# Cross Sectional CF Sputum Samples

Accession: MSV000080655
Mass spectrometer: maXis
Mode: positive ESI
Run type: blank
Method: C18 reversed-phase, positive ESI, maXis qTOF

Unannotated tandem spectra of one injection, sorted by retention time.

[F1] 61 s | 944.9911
STRONG (50-100%): m/z 120.007; 418.920; 533.251; 534.725; 562.869; 632.661; 694.933; 810.791; 944.986
MEDIUM (10-50%): m/z 232.107

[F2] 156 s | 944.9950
STRONG (50-100%): m/z 736.156; 944.999
MEDIUM (10-50%): m/z 423.875; 514.011; 610.711; 627.762; 764.822; 775.663; 778.899; 815.145

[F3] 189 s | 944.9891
STRONG (50-100%): m/z 138.051; 204.018; 333.138; 616.797; 643.639; 653.968; 700.847; 712.844; 729.327; 765.982

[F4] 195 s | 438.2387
STRONG (50-100%): m/z 438.241
MEDIUM (10-50%): m/z 138.826; 157.833; 239.088; 282.735; 301.042
WEAK (0-10%): m/z 266.003; 268.971; 287.016; 314.954

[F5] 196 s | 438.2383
STRONG (50-100%): m/z 438.235
MEDIUM (10-50%): m/z 116.004; 233.156; 240.076; 259.066; 266.857; 269.001; 287.930; 295.966; 354.963

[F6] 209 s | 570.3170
STRONG (50-100%): m/z 570.317
MEDIUM (10-50%): m/z 91.056; 172.128; 270.183; 321.803; 334.002; 370.918; 400.816; 487.189; 522.746

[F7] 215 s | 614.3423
STRONG (50-100%): m/z 614.342
MEDIUM (10-50%): m/z 175.030; 222.022; 308.915; 356.155; 370.941; 428.973; 447.902; 513.096; 555.317

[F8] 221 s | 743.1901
STRONG (50-100%): m/z 394.078
MEDIUM (10-50%): m/z 140.977; 160.028; 204.010; 213.062; 235.063; 394.122; 395.080; 412.097; 591.276

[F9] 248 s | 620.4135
STRONG (50-100%): m/z 540.000; 558.013
MEDIUM (10-50%): m/z 103.075; 125.033; 290.922; 309.947; 455.974; 475.992; 477.994; 577.232

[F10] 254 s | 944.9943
STRONG (50-100%): m/z 78.022; 175.036; 253.123; 369.181; 407.180; 428.195; 578.866; 627.826; 630.015; 884.940

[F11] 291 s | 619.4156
STRONG (50-100%): m/z 88.115; 133.083; 178.995; 206.138; 240.973; 249.769; 270.967; 368.173; 441.927; 548.651

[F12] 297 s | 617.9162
STRONG (50-100%): m/z 131.070; 158.093; 168.040; 248.004; 280.134; 351.854; 421.055; 442.303; 445.020; 498.797

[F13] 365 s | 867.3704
STRONG (50-100%): m/z 453.167
MEDIUM (10-50%): m/z 454.170; 455.170
WEAK (0-10%): m/z 437.194; 456.165

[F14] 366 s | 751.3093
STRONG (50-100%): m/z 437.191
MEDIUM (10-50%): m/z 335.223; 438.195
WEAK (0-10%): m/z 83.013; 110.074; 135.005; 283.086; 337.101; 404.021; 621.040

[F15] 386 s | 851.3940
STRONG (50-100%): m/z 437.197
MEDIUM (10-50%): m/z 343.124; 401.998; 438.194; 439.196; 595.237; 718.918; 782.236; 808.003; 847.041

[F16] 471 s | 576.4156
STRONG (50-100%): m/z 576.416
MEDIUM (10-50%): m/z 178.896; 205.089; 272.281; 337.258; 381.000; 423.956; 430.250; 448.748; 461.022

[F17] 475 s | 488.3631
STRONG (50-100%): m/z 488.366
MEDIUM (10-50%): m/z 135.004; 176.050; 176.068; 204.924; 222.906; 225.069; 311.033; 359.238; 371.163

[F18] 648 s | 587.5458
STRONG (50-100%): m/z 587.546
MEDIUM (10-50%): m/z 87.979; 104.011; 117.094; 216.919; 218.921; 233.020; 347.094; 389.016; 459.364

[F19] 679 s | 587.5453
STRONG (50-100%): m/z 587.548
MEDIUM (10-50%): m/z 80.949; 109.982; 135.005; 184.891; 194.969; 196.859; 226.948; 305.936; 585.602

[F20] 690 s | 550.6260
STRONG (50-100%): m/z 550.627
MEDIUM (10-50%): m/z 80.948; 90.979; 148.004; 196.864; 206.897; 242.844; 296.000; 298.344; 548.615

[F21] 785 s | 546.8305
STRONG (50-100%): m/z 90.976; 216.924; 226.952
MEDIUM (10-50%): m/z 104.007; 163.000; 175.070; 176.071; 177.069; 218.914; 233.132

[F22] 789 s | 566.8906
STRONG (50-100%): m/z 226.948
MEDIUM (10-50%): m/z 90.978; 135.004; 158.964; 198.247; 219.924; 271.056; 281.290; 310.317; 411.000
